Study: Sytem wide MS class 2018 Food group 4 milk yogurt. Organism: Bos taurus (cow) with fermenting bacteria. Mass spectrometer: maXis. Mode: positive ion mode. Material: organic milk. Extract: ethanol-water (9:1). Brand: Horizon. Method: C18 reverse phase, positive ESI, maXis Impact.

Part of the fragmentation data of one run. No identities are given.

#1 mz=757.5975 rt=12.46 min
755.5820:100 757.5972:84 475.3327:8 319.2217:7 605.4693:6 641.5091:5 437.3620:5

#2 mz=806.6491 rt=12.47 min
806.6472:100 657.5057:21 658.5115:6 803.6307:5 804.6542:4

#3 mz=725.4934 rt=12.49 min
657.5070:100 658.5095:48 659.5171:14 685.4349:10 429.3033:6 547.4730:6 377.2643:5 548.4797:5 319.2212:5

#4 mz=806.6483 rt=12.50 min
806.6489:100 657.5079:31 804.6489:7 658.5075:6 803.6489:5 659.5298:4

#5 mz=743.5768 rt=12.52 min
743.5785:100 677.5319:14 319.2244:8 678.5261:7 335.2492:6 655.5251:5 657.5287:5

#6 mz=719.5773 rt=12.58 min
719.5781:100 717.5618:60 398.3281:5

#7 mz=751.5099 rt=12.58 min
683.5235:100 684.5256:54 617.5132:10 685.5320:8 573.4749:5

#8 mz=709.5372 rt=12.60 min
709.5386:100 643.5247:30 706.5743:17 644.5357:9 405.2966:9 407.3140:7 409.3254:6 599.5089:6 707.5779:6 621.4908:5 427.2718:4 429.2995:4 408.3193:4 406.3097:4 705.5667:4

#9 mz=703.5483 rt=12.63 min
703.5472:100 701.5313:22 549.4905:16 571.4693:10 599.5018:8 421.2917:7 327.2535:7 550.4927:7 572.4789:6 155.0682:5 577.5201:5 476.3412:3 600.5097:3 409.3376:3 419.2845:3 265.1773:3 125.0220:3 422.2959:3

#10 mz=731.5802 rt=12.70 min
731.5791:100 321.2400:13 729.5648:11 475.3393:6 615.4970:5 293.2090:5 476.3436:4 322.2432:3 411.3439:3 587.4633:2 503.3684:2 616.4951:2 559.4323:1 593.5171:1 99.0801:1 433.3293:1 439.3875:1 617.5063:1

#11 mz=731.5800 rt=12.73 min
731.5797:100 321.2401:14 475.3393:9 293.2085:8 729.5603:7 615.4968:6 411.3490:3 447.3083:3 322.2413:2 476.3386:2 616.4969:2 412.3504:2 503.3751:2 453.3541:2 323.2523:1 294.2130:1 587.4604:1 559.4450:1

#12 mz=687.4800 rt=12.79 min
619.4902:100 617.5108:51 620.4907:47 685.4327:14 531.4330:10 618.5179:10 621.4938:7 684.5269:7 509.4595:7 90.9766:6 391.2792:5 369.2996:5 355.2739:5
